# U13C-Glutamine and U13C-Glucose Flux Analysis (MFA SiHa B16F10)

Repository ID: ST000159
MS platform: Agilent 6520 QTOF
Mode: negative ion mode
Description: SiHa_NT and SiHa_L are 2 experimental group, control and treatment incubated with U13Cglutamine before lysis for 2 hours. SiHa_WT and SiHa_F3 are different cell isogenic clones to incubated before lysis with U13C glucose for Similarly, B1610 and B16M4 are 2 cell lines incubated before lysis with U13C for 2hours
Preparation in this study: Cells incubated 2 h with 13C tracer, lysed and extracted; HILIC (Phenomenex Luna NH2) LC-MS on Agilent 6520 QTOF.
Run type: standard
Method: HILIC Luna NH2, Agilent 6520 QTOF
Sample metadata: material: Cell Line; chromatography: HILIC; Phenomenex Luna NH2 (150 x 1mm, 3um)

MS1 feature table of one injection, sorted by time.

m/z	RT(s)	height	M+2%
476.306	925	8.1e2	-
366.885	926	9.8e2	-
274.880	927	1.3e3	-
186.973	927	8.1e2	-
461.289	928	1.4e3	-
271.099	928	1.2e3	-
340.983	928	9.5e2	-
445.283	928	8.1e2	-
143.107	929	7.2e2	-
157.123	930	1.3e3	-
257.924	930	7.7e2	-
274.883	931	1.1e3	-
198.954	931	8.4e2	-
309.095	932	1.6e3	-
390.251	932	1.1e3	-
318.884	933	9.0e2	-
209.935	933	8.4e2	-
363.203	934	7.3e2	-
519.322	934	7.1e2	-
325.166	935	1.1e3	-
461.292	936	1.2e3	-
463.279	936	9.6e2	-
259.922	936	7.2e2	-
438.967	937	9.9e2	-
406.248	937	8.0e2	-
266.151	938	1.6e3	-
439.113	938	1.2e3	-
404.230	938	1.1e3	-
406.241	938	7.3e2	-
227.202	939	1.1e3	-
247.046	939	1.0e3	-
318.147	939	9.7e2	-
448.271	939	9.1e2	-
477.286	939	7.1e2	-
405.158	940	1.3e3	-
1033.990	940	1.3e3	-
440.873	940	1.2e3	-
287.911	940	1.0e3	-
235.180	940	8.5e2	-
455.833	940	7.5e2	-
253.080	940	7.2e2	-
209.062	940	7.1e2	-
473.290	941	1.4e3	-
208.070	941	1.1e3	-
418.249	941	7.8e2	-
296.083	941	7.1e2	-
594.775	941	7.1e2	-
275.107	942	1.2e3	-
176.983	942	9.5e2	-
211.078	943	9.1e2	-
318.887	943	7.2e2	-
235.110	945	8.6e2	-
517.090	945	8.0e2	-
413.824	945	7.5e2	-
318.149	946	9.6e2	-
418.242	947	8.9e2	-
266.153	948	1.0e3	-
311.902	949	1.0e3	-
304.169	949	9.6e2	-
253.020	949	9.2e2	-
358.880	949	7.0e2	-
152.929	950	1.2e3	-
458.828	950	9.9e2	-
277.121	950	8.0e2	-
209.931	950	7.6e2	-
535.808	951	1.4e3	-
437.971	951	1.1e3	-
533.812	951	9.6e2	-
340.980	951	8.5e2	-
491.299	951	8.3e2	-
432.263	952	1.6e3	-
294.889	952	1.5e3	-
457.291	952	8.2e2	-
260.918	952	8.0e2	-
311.906	952	7.2e2	-
434.291	953	1.0e3	-
187.096	953	9.5e2	-
366.892	953	8.7e2	-
364.892	954	1.3e3	-
450.282	954	7.7e2	-
198.959	954	7.6e2	-
490.803	954	7.5e2	-
405.161	955	1.2e3	-
552.817	956	1.3e3	-
187.097	956	9.4e2	-
413.822	956	9.3e2	-
439.110	956	8.2e2	-
477.838	956	7.9e2	-
265.004	957	1.3e3	-
271.097	957	1.2e3	-
440.875	957	1.1e3	-
272.096	957	8.2e2	-
267.145	957	7.9e2	-
489.295	957	7.8e2	-
353.855	957	7.1e2	-
173.077	958	1.0e3	-
517.849	958	8.4e2	-
247.049	958	8.3e2	-
259.921	958	8.1e2	-
594.775	959	9.4e2	-
336.033	959	8.6e2	-
122.968	959	7.4e2	-
612.787	959	7.4e2	-
195.036	960	1.3e3	-
459.303	960	1.2e3	-
500.837	960	7.4e2	-
578.812	961	1.3e3	-
235.111	961	8.3e2	-
98.952	961	7.5e2	-
536.807	962	1.4e3	-
152.931	962	9.7e2	-
489.290	962	9.0e2	-
314.958	962	8.4e2	-
261.129	962	7.3e2	-
430.835	963	1.2e3	-
198.954	963	1.0e3	-
334.142	963	8.2e2	-
147.030	963	7.2e2	-
214.915	964	1.5e3	-
439.115	964	1.0e3	-
193.053	964	9.8e2	-
141.017	964	9.7e2	-
445.289	964	7.5e2	-
446.273	964	7.4e2	-
236.992	965	9.0e2	-
146.028	965	8.5e2	-
457.294	965	7.6e2	-
405.220	965	7.3e2	-
515.952	965	7.1e2	-
475.302	966	1.5e3	-
350.857	966	8.5e2	-
407.271	966	7.7e2	-
137.026	966	7.6e2	-
347.210	966	7.6e2	-
138.937	968	7.9e2	-
465.283	968	7.8e2	-
552.819	969	1.2e3	-
477.843	969	8.4e2	-
377.181	969	7.3e2	-
138.971	970	1.5e3	-
265.006	970	1.3e3	-
208.070	970	1.2e3	-
371.867	970	8.8e2	-
457.832	971	1.4e3	-
177.036	971	1.1e3	-
198.957	971	9.5e2	-
176.926	971	8.1e2	-
476.307	971	7.9e2	-
233.048	972	1.1e3	-
211.077	972	1.0e3	-
318.885	972	9.2e2	-
607.382	972	9.1e2	-
236.987	972	8.6e2	-
455.835	972	8.5e2	-
334.144	972	7.4e2	-
458.830	973	8.9e2	-
257.927	974	8.8e2	-
457.289	974	8.0e2	-
463.285	974	7.7e2	-
261.128	975	7.3e2	-
435.279	976	1.0e3	-
490.801	976	8.4e2	-
235.181	976	8.1e2	-
318.150	977	1.1e3	-
233.045	978	1.1e3	-
340.969	978	1.0e3	-
312.904	978	1.0e3	-
552.823	978	8.5e2	-
176.979	978	7.8e2	-
150.934	979	1.5e3	-
192.069	979	1.3e3	-
304.170	979	1.0e3	-
260.920	979	8.4e2	-
347.213	979	7.4e2	-
143.108	980	9.9e2	-
463.275	980	9.3e2	-
404.234	982	1.1e3	-
434.295	982	9.5e2	-
261.129	982	9.0e2	-
956.979	982	8.6e2	-
476.313	982	8.2e2	-
408.871	983	1.2e3	-
227.205	983	7.3e2	-
334.861	985	9.6e2	-
350.887	985	9.4e2	-
446.907	985	8.5e2	-
197.957	986	8.6e2	-
118.943	987	1.1e3	-
273.886	987	8.8e2	-
365.930	988	1.5e3	-
88.989	988	1.5e3	-
522.884	988	1.1e3	-
290.949	989	1.3e3	-
390.251	989	1.2e3	-
418.906	990	1.4e3	-
265.004	990	8.8e2	-
493.308	990	8.7e2	-
227.200	990	8.6e2	-
270.938	991	1.3e3	-
445.909	991	9.1e2	-
